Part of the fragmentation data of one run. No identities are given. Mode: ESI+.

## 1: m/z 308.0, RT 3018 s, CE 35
m/z (Th)	RA
244.0	100
280.0	96
265.9	85
202.0	41
245.0	30
175.0	15
177.1	14
209.2	12
267.0	12
281.1	11
208.1	7
289.1	6
180.2	5
286.5	5
203.0	4
238.1	4
222.9	4
267.9	4
261.2	3
291.1	3
216.1	3
246.1	3

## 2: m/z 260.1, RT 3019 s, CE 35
m/z (Th)	RA
98.0	100
242.1	60
217.9	8
99.0	7
140.2	5
243.2	4
101.0	2

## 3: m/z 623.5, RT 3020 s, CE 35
m/z (Th)	RA
411.3	100
607.3	77
338.4	47
621.5	43
575.9	40
603.9	27
413.3	26
412.3	25
591.3	22
590.2	22
604.6	21
339.4	19
569.4	19
605.3	18
581.1	16
284.5	16
576.9	15
600.7	15
593.2	14
580.1	14
410.6	13
609.3	12

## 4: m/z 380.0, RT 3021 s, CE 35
m/z (Th)	RA
312.0	100
311.0	47
313.0	16
310.0	13
339.2	2

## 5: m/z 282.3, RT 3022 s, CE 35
m/z (Th)	RA
265.2	100
247.2	86
248.3	21
266.3	17
163.3	9
149.2	9
177.2	9
240.0	9
264.2	8
184.2	7
135.1	7
231.7	6
198.2	6
242.1	6
109.0	5
111.1	5
191.3	5
137.2	5
226.2	5
139.0	5
263.0	5
95.0	5

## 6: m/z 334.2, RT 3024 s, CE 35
m/z (Th)	RA
234.9	100
171.9	30
262.1	27
287.1	16
261.4	8
163.0	7
292.0	7
294.0	6
288.0	5
145.1	5
293.0	4
315.2	4
317.1	4
314.5	3
240.3	3
288.9	2
318.2	2
263.0	2
316.1	2

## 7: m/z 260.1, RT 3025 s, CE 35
m/z (Th)	RA
98.1	100
242.1	53
243.1	8
99.0	6
140.2	4

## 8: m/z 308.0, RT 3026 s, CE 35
m/z (Th)	RA
280.0	100
244.0	99
265.9	76
201.9	41
245.0	34
177.0	31
175.0	15
209.2	12
281.0	11
208.0	9
180.0	5
267.0	5
223.0	4
238.0	4
245.9	3
203.0	3
216.2	2
221.9	2

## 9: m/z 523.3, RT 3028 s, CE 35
m/z (Th)	RA
325.0	100
424.0	83
482.8	23
423.2	18
507.3	14
324.4	12
359.9	7
505.2	7
329.5	7
481.7	6
480.7	6
343.6	6
262.1	5
409.9	4
366.1	4
498.6	4
503.5	4
308.1	3
370.3	3
377.7	3
499.4	3
391.0	3

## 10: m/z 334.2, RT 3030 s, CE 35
m/z (Th)	RA
234.9	100
261.9	37
171.9	29
162.9	7
234.3	7
287.1	4
145.1	4
315.3	3
292.1	2

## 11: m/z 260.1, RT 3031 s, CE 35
m/z (Th)	RA
98.0	100
242.1	51
99.0	6
243.1	5
140.1	4
218.0	2

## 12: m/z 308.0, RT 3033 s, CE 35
m/z (Th)	RA
280.0	100
244.1	95
265.9	78
202.0	33
245.1	29
177.1	26
175.1	14
209.2	10
208.1	10
281.1	10
267.0	8
238.0	4
180.2	4
203.1	4
246.0	3
145.1	3
223.1	3
216.0	2

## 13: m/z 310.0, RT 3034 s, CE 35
m/z (Th)	RA
282.0	100
246.1	63
268.0	58
177.1	38
244.0	36
245.2	26
204.0	23
247.2	20
281.1	16
202.0	15
267.2	14
283.2	13
209.2	11
208.0	8
211.3	6
269.1	6
210.1	6
280.1	5
178.2	5
203.0	4
240.0	4
175.1	3

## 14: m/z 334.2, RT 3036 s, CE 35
m/z (Th)	RA
234.9	100
261.9	33
171.9	28
162.9	7
288.0	4
261.2	3
145.1	3
287.0	3
292.0	3
315.1	2

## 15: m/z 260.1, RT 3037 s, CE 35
m/z (Th)	RA
98.0	100
242.1	48
99.0	6
243.1	5
140.0	4
218.0	3

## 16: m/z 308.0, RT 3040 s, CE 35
m/z (Th)	RA
280.0	100
244.1	87
265.9	61
202.0	40
177.1	30
245.1	25
281.0	16
175.0	12
267.0	10
209.1	10
208.1	7
180.1	5
238.0	5
223.0	4
145.1	4
176.4	2
203.1	2

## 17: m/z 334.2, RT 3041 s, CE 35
m/z (Th)	RA
234.9	100
261.9	30
171.9	27
163.0	6
261.2	3
287.2	3
145.1	2
288.0	2

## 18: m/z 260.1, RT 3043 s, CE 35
m/z (Th)	RA
98.0	100
242.1	50
243.1	7
99.1	7
140.1	5
218.1	4

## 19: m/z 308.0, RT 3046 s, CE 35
m/z (Th)	RA
280.0	100
244.1	83
266.0	69
202.0	32
177.0	30
245.1	27
175.0	14
281.1	14
209.1	13
208.0	8
267.1	8
216.1	5
237.8	4
180.2	4
203.0	2
210.1	2
246.1	2
223.0	2

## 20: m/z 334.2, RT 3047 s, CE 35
m/z (Th)	RA
234.9	100
262.0	30
172.0	30
163.0	10
261.3	7
145.1	3
287.1	3
315.2	2

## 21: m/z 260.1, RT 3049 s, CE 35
m/z (Th)	RA
98.1	100
242.2	52
243.3	6
99.0	6
140.1	4
218.0	4

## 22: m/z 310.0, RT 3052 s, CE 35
m/z (Th)	RA
282.0	100
268.0	65
246.0	62
177.1	31
244.1	27
245.2	26
204.0	22
247.1	18
202.0	13
283.1	12
281.0	10
209.2	10
267.2	7
210.2	6
269.0	6
211.3	5
175.1	5
203.3	4
208.1	4
180.1	4
178.1	4
240.2	3

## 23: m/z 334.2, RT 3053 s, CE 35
m/z (Th)	RA
234.9	100
261.8	35
172.0	31
162.9	5
145.1	5
291.9	4
287.2	3
294.0	3
293.0	3
315.1	2

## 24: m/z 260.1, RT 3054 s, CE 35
m/z (Th)	RA
98.1	100
242.1	58
243.2	9
99.1	9
218.1	4
140.1	4

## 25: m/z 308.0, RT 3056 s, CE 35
m/z (Th)	RA
280.1	100
244.1	99
265.9	71
202.0	36
245.1	30
175.0	13
209.1	13
177.2	12
281.1	10
208.0	9
267.0	6
203.0	4
180.2	4
238.0	3
216.1	3
223.0	3

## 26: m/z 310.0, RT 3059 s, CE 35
m/z (Th)	RA
282.0	100
246.1	61
268.0	58
244.2	35
204.0	21
245.1	21
177.1	18
247.0	18
281.0	15
267.3	13
202.0	12
283.0	11
209.1	6
208.1	6
210.0	5
269.1	5
211.1	5
203.1	4
175.1	4
239.9	4
180.2	3
235.0	3

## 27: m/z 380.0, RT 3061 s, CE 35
m/z (Th)	RA
311.9	100
311.0	41
309.9	25
313.0	13

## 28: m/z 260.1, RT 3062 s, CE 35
m/z (Th)	RA
98.1	100
242.1	52
99.1	7
243.2	7
140.0	4
218.0	2

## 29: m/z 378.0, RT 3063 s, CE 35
m/z (Th)	RA
310.0	100
308.2	44
309.3	21

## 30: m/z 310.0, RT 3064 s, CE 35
m/z (Th)	RA
282.0	100
246.1	65
268.0	59
244.1	33
245.2	28
204.0	24
247.1	19
267.3	15
202.0	13
177.1	13
283.1	12
280.9	12
209.1	9
269.0	7
180.2	5
208.3	5
203.1	4
218.0	4
240.1	4
174.9	4
211.1	4
293.1	4

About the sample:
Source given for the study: Lotus japonicus
Acquired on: LTQ-FT (Thermo Fisher Scientific)
Run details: organism: Lotus japonicus; ecotype: MG-20; tissue: flower
Project: Metabolic profiling of flavonoids in Lotus japonicus
